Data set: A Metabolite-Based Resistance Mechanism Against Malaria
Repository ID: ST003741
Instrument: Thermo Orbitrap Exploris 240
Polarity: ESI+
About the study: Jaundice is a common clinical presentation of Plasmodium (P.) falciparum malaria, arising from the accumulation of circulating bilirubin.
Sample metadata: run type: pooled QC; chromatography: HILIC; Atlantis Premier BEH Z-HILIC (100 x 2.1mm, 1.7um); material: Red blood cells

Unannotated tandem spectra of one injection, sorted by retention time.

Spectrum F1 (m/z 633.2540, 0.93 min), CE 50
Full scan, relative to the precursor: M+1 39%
# m/z	Intensity
94.0637	19
225.1033	23
241.0967	20
255.1135	31
299.1393	100
345.1480	17
417.3922	18

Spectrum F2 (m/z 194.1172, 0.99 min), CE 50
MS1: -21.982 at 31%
# m/z	Intensity
58.0652	26
107.0493	22
135.0439	100
194.1173	58

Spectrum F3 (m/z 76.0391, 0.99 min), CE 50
# m/z	Intensity
66.8647	52
76.0393	100

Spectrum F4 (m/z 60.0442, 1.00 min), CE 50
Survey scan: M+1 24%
# m/z	Intensity
42.0337	2
43.0178	36
60.0443	100

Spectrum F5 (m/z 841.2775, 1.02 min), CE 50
# m/z	Intensity
624.5972	71
663.7012	69
767.4457	100
829.7307	86

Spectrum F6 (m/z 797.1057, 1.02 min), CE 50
# m/z	Intensity
421.9489	80
535.7548	80
793.9064	100

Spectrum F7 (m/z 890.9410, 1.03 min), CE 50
# m/z	Intensity
428.4840	81
634.3792	80
767.4467	100

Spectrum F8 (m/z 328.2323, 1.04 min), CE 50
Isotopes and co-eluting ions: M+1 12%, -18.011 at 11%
# m/z	Intensity
88.2894	100
213.9408	96
224.8723	95
283.4653	94

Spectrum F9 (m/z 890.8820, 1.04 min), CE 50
# m/z	Intensity
428.6465	100

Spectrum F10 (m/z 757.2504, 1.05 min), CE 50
# m/z	Intensity
2014.0763	90
3912.6143	100
4949.5933	93

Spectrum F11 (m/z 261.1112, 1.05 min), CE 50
# m/z	Intensity
76.1380	98
133.2093	96
167.4923	100

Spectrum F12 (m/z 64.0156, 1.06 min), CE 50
# m/z	Intensity
45.9614	100
46.4737	97
53.2765	98

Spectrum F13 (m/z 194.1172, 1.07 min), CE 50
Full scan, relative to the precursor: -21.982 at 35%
# m/z	Intensity
58.0652	19
107.0493	20
135.0439	100
194.1173	61

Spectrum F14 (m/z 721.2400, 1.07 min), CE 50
# m/z	Intensity
98.2913	100
298.3587	76
525.7585	71

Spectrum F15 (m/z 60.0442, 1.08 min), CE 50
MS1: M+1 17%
# m/z	Intensity
42.0338	3
43.0178	37
60.0443	100

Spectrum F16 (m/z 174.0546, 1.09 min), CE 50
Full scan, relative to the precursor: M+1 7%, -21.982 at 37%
# m/z	Intensity
40.3389	42
50.2484	38
50.5119	37
50.6223	41
50.9073	38
125.7754	41
174.0547	100

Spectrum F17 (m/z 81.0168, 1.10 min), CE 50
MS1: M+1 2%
# m/z	Intensity
63.0062	11
64.9859	3
65.9935	26
81.0169	100

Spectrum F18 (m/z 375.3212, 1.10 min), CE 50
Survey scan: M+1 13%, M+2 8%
# m/z	Intensity
60.8035	84
105.5325	88
119.7735	81
130.7861	90
180.7137	100
242.2619	83
358.9334	89

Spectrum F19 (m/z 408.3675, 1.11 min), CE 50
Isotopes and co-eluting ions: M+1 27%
# m/z	Intensity
59.9154	90
69.9888	81
77.9746	100
228.4232	95
357.4800	97

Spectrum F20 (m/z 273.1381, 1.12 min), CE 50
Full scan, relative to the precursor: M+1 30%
# m/z	Intensity
52.1675	45
61.4621	49
84.1471	41
93.3143	43
130.7682	49
141.3020	49
158.7296	47
180.0797	100
238.5133	45
271.2243	42
273.1364	75

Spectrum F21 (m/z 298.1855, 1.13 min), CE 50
# m/z	Intensity
66.0515	15
108.8441	18
136.0617	100
153.8065	17
169.1021	17

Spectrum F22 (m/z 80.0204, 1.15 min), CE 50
# m/z	Intensity
63.0218	45
63.9977	92
64.9971	59
65.0011	100

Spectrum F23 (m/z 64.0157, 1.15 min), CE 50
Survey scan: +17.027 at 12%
# m/z	Intensity
40.4519	91
40.6041	100
55.4631	99

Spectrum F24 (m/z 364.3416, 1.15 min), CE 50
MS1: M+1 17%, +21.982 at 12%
# m/z	Intensity
59.5733	87
63.4568	83
64.5520	87
67.0482	95
252.1675	100

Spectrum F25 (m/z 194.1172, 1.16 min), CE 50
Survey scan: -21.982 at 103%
# m/z	Intensity
52.0416	22
107.0487	29
135.0439	100
194.1171	67

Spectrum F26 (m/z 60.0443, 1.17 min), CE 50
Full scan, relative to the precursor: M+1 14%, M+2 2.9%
# m/z	Intensity
42.0337	1
43.0178	36
60.0443	100

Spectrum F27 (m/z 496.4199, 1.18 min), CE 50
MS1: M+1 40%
# m/z	Intensity
86.0965	60
89.0599	100
184.0734	90
393.3552	68

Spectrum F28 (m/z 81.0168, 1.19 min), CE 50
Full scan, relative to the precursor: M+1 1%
# m/z	Intensity
42.0337	4
63.0063	9
64.0143	2
65.9934	15
81.0169	100

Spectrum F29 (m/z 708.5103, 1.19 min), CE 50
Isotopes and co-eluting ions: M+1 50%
# m/z	Intensity
91.0541	8
251.0462	13
327.0773	100
341.1723	9
383.1401	83
400.9106	9
439.2014	69
495.2658	97
551.3312	80
575.0945	10
607.3895	40

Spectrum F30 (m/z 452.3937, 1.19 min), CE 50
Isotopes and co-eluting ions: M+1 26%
# m/z	Intensity
89.0595	100
119.0667	82
147.8707	80
153.1624	78
